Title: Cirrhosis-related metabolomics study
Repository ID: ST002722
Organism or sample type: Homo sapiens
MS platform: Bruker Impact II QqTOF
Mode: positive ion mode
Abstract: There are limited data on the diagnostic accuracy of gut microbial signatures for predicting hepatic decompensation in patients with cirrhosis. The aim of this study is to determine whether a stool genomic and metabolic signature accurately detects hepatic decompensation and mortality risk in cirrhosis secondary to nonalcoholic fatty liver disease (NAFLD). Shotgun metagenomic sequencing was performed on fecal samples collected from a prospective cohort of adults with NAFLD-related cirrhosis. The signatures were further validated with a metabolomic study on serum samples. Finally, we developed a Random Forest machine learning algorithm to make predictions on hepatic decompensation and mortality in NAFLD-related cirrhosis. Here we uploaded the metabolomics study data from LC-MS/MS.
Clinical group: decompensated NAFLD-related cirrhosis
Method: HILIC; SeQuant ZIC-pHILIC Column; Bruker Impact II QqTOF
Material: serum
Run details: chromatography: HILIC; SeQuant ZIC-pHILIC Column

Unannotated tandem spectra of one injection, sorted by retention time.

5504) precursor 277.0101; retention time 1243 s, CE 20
>20% at m/z 98.975,116.987.

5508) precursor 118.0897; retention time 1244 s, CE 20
>20% at m/z 118.087.

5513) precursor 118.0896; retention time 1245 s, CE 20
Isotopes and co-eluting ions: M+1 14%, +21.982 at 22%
>20% at m/z 118.087.

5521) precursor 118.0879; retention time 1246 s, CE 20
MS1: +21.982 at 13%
>20% at m/z 118.087.

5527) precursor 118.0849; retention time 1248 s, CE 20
>20% at m/z 118.088.

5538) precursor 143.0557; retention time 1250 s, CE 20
>20% at m/z 83.021.

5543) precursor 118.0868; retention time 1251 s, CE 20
>20% at m/z 118.087.

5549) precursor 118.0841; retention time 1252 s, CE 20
>20% at m/z 118.087.

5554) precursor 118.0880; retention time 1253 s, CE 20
>20% at m/z 118.088.

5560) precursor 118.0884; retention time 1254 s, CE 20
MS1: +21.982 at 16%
>20% at m/z 118.087.

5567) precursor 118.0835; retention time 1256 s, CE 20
>20% at m/z 118.087.

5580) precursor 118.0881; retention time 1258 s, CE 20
>20% at m/z 118.087.

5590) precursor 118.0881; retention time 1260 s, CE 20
>20% at m/z 118.087.

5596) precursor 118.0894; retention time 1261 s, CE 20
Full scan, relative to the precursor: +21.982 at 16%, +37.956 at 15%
>20% at m/z 118.087.

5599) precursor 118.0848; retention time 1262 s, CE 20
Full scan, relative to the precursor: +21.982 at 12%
>20% at m/z 118.087.

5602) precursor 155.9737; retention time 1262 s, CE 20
>20% at m/z 98.976.

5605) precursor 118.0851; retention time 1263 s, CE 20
>20% at m/z 118.087.

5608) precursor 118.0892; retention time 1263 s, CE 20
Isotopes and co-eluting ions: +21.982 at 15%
>20% at m/z 118.087.

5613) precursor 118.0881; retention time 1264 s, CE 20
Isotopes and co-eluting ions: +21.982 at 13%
>20% at m/z 118.086.

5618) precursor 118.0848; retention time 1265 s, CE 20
>20% at m/z 118.087.

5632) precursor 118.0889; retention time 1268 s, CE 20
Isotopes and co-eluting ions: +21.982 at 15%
>20% at m/z 118.087.

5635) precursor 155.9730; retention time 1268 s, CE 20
>20% at m/z 98.975.

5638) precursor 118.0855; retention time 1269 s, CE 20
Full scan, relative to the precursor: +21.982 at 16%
>20% at m/z 118.086.

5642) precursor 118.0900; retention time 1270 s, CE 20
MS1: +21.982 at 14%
>20% at m/z 118.087.

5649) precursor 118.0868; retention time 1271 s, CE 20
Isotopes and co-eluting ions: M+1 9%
>20% at m/z 118.087.

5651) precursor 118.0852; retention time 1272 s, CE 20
>20% at m/z 118.087.

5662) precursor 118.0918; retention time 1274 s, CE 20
>20% at m/z 118.087.

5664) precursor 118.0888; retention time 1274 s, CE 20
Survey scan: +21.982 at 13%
>20% at m/z 118.088.

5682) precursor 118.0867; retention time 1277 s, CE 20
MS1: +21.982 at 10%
>20% at m/z 118.087.

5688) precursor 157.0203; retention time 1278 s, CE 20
>20% at m/z 98.976.
